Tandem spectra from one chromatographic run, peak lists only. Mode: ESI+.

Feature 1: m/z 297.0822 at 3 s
76.9633 -> I=2
86.0486 -> I=2
91.0581 -> I=19
95.0870 -> I=4
225.0462 -> I=8
267.0037 -> I=20
268.0012 -> I=4
281.0501 -> I=26
282.0542 -> I=5
283.0298 -> I=100
284.0307 -> I=27
285.0341 -> I=11

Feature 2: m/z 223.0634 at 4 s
81.0709 -> I=7
89.0609 -> I=8
91.0586 -> I=7
95.0869 -> I=16
105.0349 -> I=15
105.0708 -> I=7
107.0867 -> I=7
121.1020 -> I=13
123.0819 -> I=14
149.0236 -> I=44
165.0927 -> I=8
207.1402 -> I=8
209.0142 -> I=7
223.0671 -> I=100

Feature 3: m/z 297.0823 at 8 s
83.0867 -> I=3
91.0578 -> I=27
109.0660 -> I=2
114.9623 -> I=2
225.0462 -> I=11
265.0219 -> I=3
266.9990 -> I=27
268.0038 -> I=10
281.0560 -> I=31
282.0568 -> I=8
283.0017 -> I=5
283.0298 -> I=100
284.0306 -> I=31
285.0327 -> I=12

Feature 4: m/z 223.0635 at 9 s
91.0585 -> I=5
93.0712 -> I=11
95.0870 -> I=13
105.0348 -> I=11
105.0707 -> I=4
123.0819 -> I=5
149.0234 -> I=31
165.0925 -> I=4
177.0572 -> I=7
205.1239 -> I=4
207.0350 -> I=5
207.1399 -> I=6
209.0135 -> I=5
223.0671 -> I=100

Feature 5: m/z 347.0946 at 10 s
146.9914 -> I=4
227.0257 -> I=16
229.0011 -> I=44
230.0040 -> I=9
247.0151 -> I=17
271.0277 -> I=35
272.0315 -> I=7
273.0281 -> I=6
287.0586 -> I=100
288.0637 -> I=25
289.0627 -> I=8

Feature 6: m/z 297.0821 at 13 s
81.0715 -> I=2
91.0578 -> I=21
114.9627 -> I=3
225.0463 -> I=11
265.0238 -> I=4
266.9987 -> I=32
268.0034 -> I=9
281.0558 -> I=25
282.0291 -> I=2
282.0568 -> I=9
283.0023 -> I=7
283.0300 -> I=100
284.0304 -> I=31
285.0294 -> I=11

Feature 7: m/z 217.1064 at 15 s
83.0504 -> I=17
87.0452 -> I=7
89.0609 -> I=13
101.0610 -> I=8
111.0456 -> I=48
127.0767 -> I=6
129.0561 -> I=22
129.0714 -> I=8
130.0337 -> I=16
155.0724 -> I=74
173.0807 -> I=80
174.0854 -> I=7
202.0809 -> I=14
217.1044 -> I=100

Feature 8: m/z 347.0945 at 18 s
75.9979 -> I=4
110.9436 -> I=4
227.0257 -> I=20
229.0013 -> I=56
230.0049 -> I=6
247.0139 -> I=6
271.0269 -> I=36
272.0306 -> I=7
287.0580 -> I=100
288.0342 -> I=4
288.0638 -> I=27
289.0609 -> I=6

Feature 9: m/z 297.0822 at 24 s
91.0580 -> I=24
225.0465 -> I=10
229.0048 -> I=2
261.1509 -> I=2
265.0259 -> I=2
266.9994 -> I=26
268.0053 -> I=7
268.9997 -> I=2
281.0555 -> I=22
282.0566 -> I=9
283.0021 -> I=6
283.0298 -> I=100
284.0307 -> I=30
285.0292 -> I=12

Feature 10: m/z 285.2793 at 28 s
85.1024 -> I=21
95.0868 -> I=22
109.1023 -> I=21
119.0871 -> I=16
150.1123 -> I=15
225.0456 -> I=58
227.0249 -> I=32
229.0014 -> I=100
268.9799 -> I=23
271.0308 -> I=49
285.2824 -> I=29

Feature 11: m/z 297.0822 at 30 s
91.0580 -> I=20
95.0868 -> I=2
225.0431 -> I=12
226.0451 -> I=2
227.0247 -> I=3
265.0217 -> I=4
266.9984 -> I=29
268.0038 -> I=8
281.0562 -> I=31
282.0560 -> I=7
283.0023 -> I=5
283.0300 -> I=100
284.0309 -> I=34
285.0285 -> I=14

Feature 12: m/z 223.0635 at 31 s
95.0506 -> I=5
114.9496 -> I=12
120.0810 -> I=27
132.9604 -> I=12
137.9658 -> I=17
149.0253 -> I=17
155.9747 -> I=100
156.9854 -> I=15
159.9481 -> I=16
174.9945 -> I=8
177.9563 -> I=59
178.0748 -> I=11
200.9752 -> I=11
223.0670 -> I=27

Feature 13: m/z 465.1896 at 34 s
120.0810 -> I=15
166.0862 -> I=14
172.0057 -> I=11
188.1280 -> I=14
205.0633 -> I=15
228.1238 -> I=8
230.0473 -> I=50
242.0475 -> I=18
260.0579 -> I=100
261.0648 -> I=14
278.0685 -> I=23
317.1182 -> I=7
335.1257 -> I=22
390.1271 -> I=8

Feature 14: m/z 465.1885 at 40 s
106.0514 -> I=8
172.0054 -> I=9
188.1281 -> I=14
202.0528 -> I=9
205.0632 -> I=17
230.0471 -> I=50
242.0511 -> I=14
260.0580 -> I=100
261.0653 -> I=15
278.0690 -> I=21
317.1211 -> I=10
335.1255 -> I=21
390.1214 -> I=9
465.1872 -> I=11

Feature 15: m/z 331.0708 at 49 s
86.0970 -> I=21
141.0241 -> I=4
149.0598 -> I=16
159.0352 -> I=7
185.0148 -> I=27
185.1676 -> I=3
187.1105 -> I=4
199.1829 -> I=3
203.0226 -> I=100
204.0293 -> I=9
215.1424 -> I=4
221.0331 -> I=55
222.0401 -> I=5
331.0701 -> I=32

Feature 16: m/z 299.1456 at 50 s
87.0453 -> I=14
89.0609 -> I=27
99.0454 -> I=13
116.0720 -> I=12
133.0867 -> I=12
151.0403 -> I=11
183.0154 -> I=15
185.0148 -> I=15
203.0227 -> I=91
221.0368 -> I=40
241.1072 -> I=14
246.9967 -> I=20
265.0052 -> I=100
283.1736 -> I=11

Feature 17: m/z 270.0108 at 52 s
87.0455 -> I=1
103.0405 -> I=1
110.0716 -> I=3
210.9759 -> I=1
228.9877 -> I=3
229.0854 -> I=1
246.9706 -> I=3
246.9945 -> I=43
247.9982 -> I=4
248.9962 -> I=1
265.0052 -> I=100
266.0083 -> I=12
267.0077 -> I=4
270.0113 -> I=3

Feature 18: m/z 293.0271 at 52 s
136.0757 -> I=4
165.0546 -> I=2
182.0814 -> I=4
228.9826 -> I=2
246.9946 -> I=31
247.1077 -> I=2
247.9979 -> I=3
265.0052 -> I=100
266.0083 -> I=10
267.0014 -> I=5
270.0101 -> I=4
270.9749 -> I=5
283.0158 -> I=9
288.0210 -> I=7

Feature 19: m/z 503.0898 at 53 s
159.0340 -> I=4
185.0150 -> I=22
203.0226 -> I=100
204.0289 -> I=6
221.0332 -> I=50
222.0388 -> I=4
246.9985 -> I=2
265.0082 -> I=5
331.0701 -> I=87
332.0745 -> I=18
357.0354 -> I=5
371.0924 -> I=7
375.0410 -> I=20
376.0507 -> I=5

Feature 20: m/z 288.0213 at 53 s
123.0455 -> I=4
135.0442 -> I=7
139.0408 -> I=4
167.1090 -> I=3
230.0812 -> I=9
246.9944 -> I=43
248.0019 -> I=4
264.9658 -> I=5
264.9787 -> I=5
265.0052 -> I=100
266.0085 -> I=9
267.0013 -> I=6
270.0104 -> I=9
283.0163 -> I=9

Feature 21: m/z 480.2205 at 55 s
119.0623 -> I=7
120.0815 -> I=6
121.0297 -> I=10
218.0880 -> I=100
246.9978 -> I=6
262.9701 -> I=18
263.1453 -> I=8
285.9827 -> I=57
286.9858 -> I=7
293.1292 -> I=7
319.0101 -> I=40
415.9746 -> I=7
433.9876 -> I=9
434.9908 -> I=9

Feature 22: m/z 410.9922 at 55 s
195.0086 -> I=17
216.9621 -> I=3
216.9905 -> I=100
217.9937 -> I=8
218.9901 -> I=2
235.0026 -> I=1
246.9983 -> I=3
265.0096 -> I=5
327.0231 -> I=2
353.0785 -> I=1
371.0830 -> I=12
389.0997 -> I=3
405.0310 -> I=2
410.9931 -> I=7

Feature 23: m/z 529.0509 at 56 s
125.0977 -> I=4
159.0349 -> I=5
185.0120 -> I=27
203.0226 -> I=100
204.0263 -> I=8
221.0331 -> I=48
246.9945 -> I=6
265.0052 -> I=18
357.0305 -> I=18
359.0680 -> I=6
371.0828 -> I=12
375.0420 -> I=60
376.0448 -> I=12
389.0950 -> I=5

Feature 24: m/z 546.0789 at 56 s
125.0978 -> I=6
185.0120 -> I=13
203.0226 -> I=90
204.0265 -> I=6
221.0331 -> I=57
222.0399 -> I=5
265.0049 -> I=12
357.0308 -> I=20
369.0517 -> I=4
374.9983 -> I=5
375.0417 -> I=100
376.0452 -> I=20
377.0480 -> I=5
393.0512 -> I=6

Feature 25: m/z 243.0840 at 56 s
95.0507 -> I=3
99.0455 -> I=3
116.0722 -> I=3
123.0821 -> I=4
125.0615 -> I=4
165.0935 -> I=3
175.0071 -> I=3
179.0726 -> I=6
181.0528 -> I=3
199.0639 -> I=10
203.0223 -> I=5
217.0745 -> I=14
227.0627 -> I=3
243.0837 -> I=100

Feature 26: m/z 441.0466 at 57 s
246.9946 -> I=35
247.9976 -> I=4
264.9662 -> I=4
264.9787 -> I=5
265.0052 -> I=100
266.0085 -> I=8
267.0091 -> I=3
283.0156 -> I=8
321.0467 -> I=18
339.0572 -> I=10
401.0032 -> I=7
419.0141 -> I=33
420.0178 -> I=6
437.0260 -> I=3

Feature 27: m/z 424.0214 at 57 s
109.0663 -> I=3
188.0708 -> I=7
205.0981 -> I=4
246.9944 -> I=30
249.0316 -> I=7
251.1007 -> I=4
265.0052 -> I=100
266.0081 -> I=8
267.0037 -> I=4
270.9796 -> I=6
283.0151 -> I=9
321.0463 -> I=11
339.0573 -> I=5
419.0139 -> I=8

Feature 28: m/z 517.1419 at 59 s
203.0226 -> I=23
221.0334 -> I=14
246.9945 -> I=11
265.0057 -> I=25
327.1120 -> I=19
345.1218 -> I=58
346.1265 -> I=10
347.0895 -> I=10
353.0725 -> I=9
371.0833 -> I=100
372.0864 -> I=19
373.0917 -> I=6
389.0937 -> I=37
390.1075 -> I=7

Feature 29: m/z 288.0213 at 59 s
123.0446 -> I=5
135.0458 -> I=6
139.0390 -> I=4
143.1197 -> I=3
151.0412 -> I=3
246.9944 -> I=37
248.0015 -> I=4
264.9660 -> I=4
264.9786 -> I=5
265.0052 -> I=100
266.0083 -> I=10
267.0071 -> I=4
270.0102 -> I=9
283.0154 -> I=9

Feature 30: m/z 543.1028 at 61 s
125.0978 -> I=5
143.1066 -> I=5
217.0766 -> I=2
246.9945 -> I=8
265.0054 -> I=23
266.0128 -> I=2
353.0722 -> I=10
355.1076 -> I=6
371.0835 -> I=100
372.0860 -> I=19
373.0880 -> I=4
389.0941 -> I=41
390.0973 -> I=8
391.0998 -> I=3

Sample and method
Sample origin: Homo sapiens
Mass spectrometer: Q Exactive
Preparation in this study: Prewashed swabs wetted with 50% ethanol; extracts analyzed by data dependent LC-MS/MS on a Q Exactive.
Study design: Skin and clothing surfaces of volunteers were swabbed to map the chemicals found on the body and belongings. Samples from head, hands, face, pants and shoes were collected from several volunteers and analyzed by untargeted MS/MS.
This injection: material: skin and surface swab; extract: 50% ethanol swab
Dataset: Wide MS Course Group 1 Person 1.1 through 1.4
